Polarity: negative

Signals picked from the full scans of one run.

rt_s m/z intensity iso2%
10 302.790 2.6e1 -
19 302.785 2.5e1 -
31 248.944 3.2e1 -
34 164.897 4.4e1 -
35 250.945 3.6e1 -
39 248.940 4.1e1 -
39 164.893 3.3e1 -
43 500.921 8.3e2 -
43 516.899 7.8e2 -
43 502.921 6.2e2 -
43 386.941 6.0e2 -
43 501.923 4.9e2 -
43 518.898 4.7e2 -
43 517.901 4.5e2 -
43 532.878 4.2e2 -
43 388.940 3.4e2 -
43 630.878 3.1e2 -
43 632.881 2.8e2 -
43 387.943 2.6e2 -
43 646.857 2.5e2 -
43 631.881 2.1e2 -
43 744.856 1.9e2 -
43 114.989 1.9e2 -
43 614.903 1.7e2 -
43 761.841 1.6e2 -
43 426.921 1.4e2 -
43 427.924 9.6e1 -
43 328.931 7.6e1 -
43 557.879 6.3e1 -
44 288.935 8.6e2 25
44 402.917 7.8e2 41
44 274.958 6.8e2 -
44 273.962 6.7e2 -
44 418.894 3.5e2 -
44 304.916 2.7e2 -
44 130.983 1.5e2 -
44 662.836 1.4e2 -
44 906.769 1.0e2 -
44 276.957 8.9e1 -
44 678.816 4.2e1 -
45 174.955 3.3e2 -
46 158.975 7.7e2 -
46 160.979 1.9e2 -
48 333.061 2.2e2 -
51 245.043 2.0e2 -
51 146.046 1.0e2 -
52 355.092 2.6e2 -
52 165.040 2.0e2 -
52 603.008 1.1e2 -
53 606.075 3.0e2 -
54 565.053 5.0e2 -
54 535.040 9.5e1 -
54 347.005 8.8e1 -
55 404.106 7.8e2 -
55 471.141 4.4e2 -
55 344.000 2.0e2 -
55 487.136 9.0e1 -
56 1080.230 3.2e3 -
56 437.050 3.1e3 -
56 376.034 2.0e3 -
56 911.052 1.7e3 43
56 372.042 1.1e3 -
56 391.060 9.2e2 -
56 424.030 8.5e2 -
56 423.038 8.3e2 -
56 392.056 7.9e2 -
56 723.133 3.8e2 -
56 897.042 3.8e2 -
56 865.060 3.6e2 -
56 851.044 2.7e2 -
56 1020.221 2.2e2 -
56 290.989 1.3e2 -
56 1118.184 1.0e2 -
56 1327.050 3.3e1 -
57 438.043 2.2e3 -
57 434.027 1.7e2 -
57 741.145 1.1e2 -
57 617.976 4.5e1 -
57 616.982 2.8e1 -
58 341.111 4.3e2 -
58 115.003 3.5e2 -
58 540.055 7.1e1 -
58 274.027 6.0e1 -
58 763.214 5.2e1 -
58 573.969 4.4e1 -
58 159.012 3.8e1 -
58 134.021 3.6e1 -
58 797.964 3.1e1 -
59 133.012 4.4e2 -
59 597.019 5.9e1 -
61 100.968 1.2e2 -
61 603.013 1.0e2 -
61 528.045 7.1e1 -
61 600.013 7.1e1 -
61 599.010 4.0e1 -
61 703.037 3.0e1 -
62 257.900 3.4e1 -
62 286.908 3.0e1 -
63 196.972 5.6e1 -
63 160.894 3.1e1 -
